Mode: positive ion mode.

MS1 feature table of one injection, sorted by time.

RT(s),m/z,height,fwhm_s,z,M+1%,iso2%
149,683.298,6.2e3,2,1,39,-
149,485.720,5.4e3,2,2,49,-
149,519.281,4.3e3,2,-,-,-
149,477.890,4.1e3,2,3,55,-
149,481.246,9.9e3,3,2,54,-
149,384.772,9.4e3,2,2,54,-
149,494.624,7.7e3,2,3,72,-
149,541.266,5.5e3,3,2,56,-
149,636.839,5.1e3,2,2,73,-
149,346.531,5.1e3,2,3,58,-
149,351.208,4.9e3,2,-,-,-
149,768.530,4.1e3,2,-,-,-
149,775.344,4.0e3,2,-,-,-
150,467.268,1.3e4,1,3,70,-
150,514.918,7.0e3,2,3,92,-
150,412.242,7.0e3,5,3,71,-
150,174.021,6.8e3,2,-,-,-
150,532.890,6.3e3,2,-,-,-
150,410.238,5.5e3,2,-,-,-
150,407.154,5.2e3,2,-,-,-
150,760.885,2.3e4,2,2,76,-
150,779.856,1.2e4,3,2,83,-
150,771.871,9.2e3,3,2,75,-
150,474.247,6.4e3,2,-,-,-
150,403.233,5.9e3,3,-,-,-
150,371.225,4.7e3,5,-,-,-
150,454.246,4.5e3,3,-,-,-
150,359.227,4.5e3,2,-,-,-
150,467.941,4.2e3,2,3,45,-
150,438.914,1.7e4,2,3,65,-
150,352.220,6.7e3,2,-,-,-
150,287.632,4.5e3,1,-,-,-
151,427.738,1.1e4,2,-,-,-
151,427.986,9.6e3,2,-,-,-
151,509.767,8.6e3,2,-,-,-
151,188.069,6.8e3,3,-,-,-
151,569.984,6.5e3,2,-,-,-
151,639.335,4.1e3,6,-,-,-
151,198.940,2.0e4,1,-,-,-
151,188.919,1.4e4,3,-,-,-
151,285.101,1.1e4,1,-,-,-
151,510.272,9.9e3,1,-,-,-
151,231.909,9.8e3,12,-,-,-
151,151.035,9.7e3,11,-,-,-
151,273.955,9.5e3,11,-,-,-
151,280.096,6.4e3,2,-,-,-
151,391.726,1.7e4,2,2,54,-
151,607.801,7.1e3,2,2,72,-
151,380.222,6.9e3,3,2,52,-
151,585.373,6.2e3,2,-,-,-
151,272.933,6.1e3,6,-,-,-
152,413.760,5.0e3,2,-,-,-
152,417.243,4.5e3,8,-,-,-
152,395.230,4.5e3,2,-,-,-
152,392.680,2.3e4,2,-,-,-
152,545.262,1.2e4,2,-,-,-
152,545.011,1.0e4,2,2,73,-
152,452.913,8.5e3,2,-,-,-
152,517.908,7.6e3,2,3,100,-
152,587.281,6.5e3,2,2,76,-
152,784.342,5.9e3,2,2,82,-
152,535.884,5.8e3,2,-,-,-
152,488.287,4.5e3,2,1,42,-
152,295.129,1.4e4,2,1,15,-
152,393.176,9.0e3,2,-,-,-
153,472.794,2.1e4,2,1,13,-
153,263.138,1.4e4,3,1,14,-
153,594.803,1.2e4,2,2,71,-
153,409.520,5.3e3,2,3,67,-
153,257.975,4.5e3,2,-,-,-
153,361.156,1.0e4,2,3,67,-
153,460.924,8.2e3,2,-,-,-
153,405.225,7.0e3,1,-,-,-
153,541.230,6.2e3,1,2,47,-
153,740.354,5.5e3,2,-,-,-
153,461.269,5.2e3,2,-,-,-
153,453.978,4.3e3,2,-,-,-
153,322.706,4.1e3,2,-,-,-
153,236.999,4.1e3,3,-,-,-
153,327.200,2.4e4,2,-,-,-
153,301.697,1.4e4,2,2,32,-
153,344.226,1.4e4,2,-,-,-
153,402.270,5.8e3,2,-,-,-
153,365.155,4.2e3,2,-,-,-
154,601.962,7.6e3,2,3,91,-
154,603.310,6.6e3,2,-,-,-
154,346.139,1.2e4,2,-,-,-
154,481.223,1.1e4,2,2,49,-
154,378.209,6.7e3,6,2,44,-
154,231.098,5.6e3,3,-,-,-
154,177.954,5.4e3,23,-,-,-
154,201.124,4.3e3,4,-,-,-
154,547.758,7.8e3,2,2,66,-
154,470.296,6.9e3,3,-,-,-
154,320.536,4.2e3,2,-,-,-
155,476.560,1.9e4,2,3,62,-
155,543.966,1.2e4,2,3,89,-
155,483.790,1.1e4,2,2,54,-
155,532.649,6.3e3,2,3,101,-
155,543.319,5.6e3,3,-,-,-
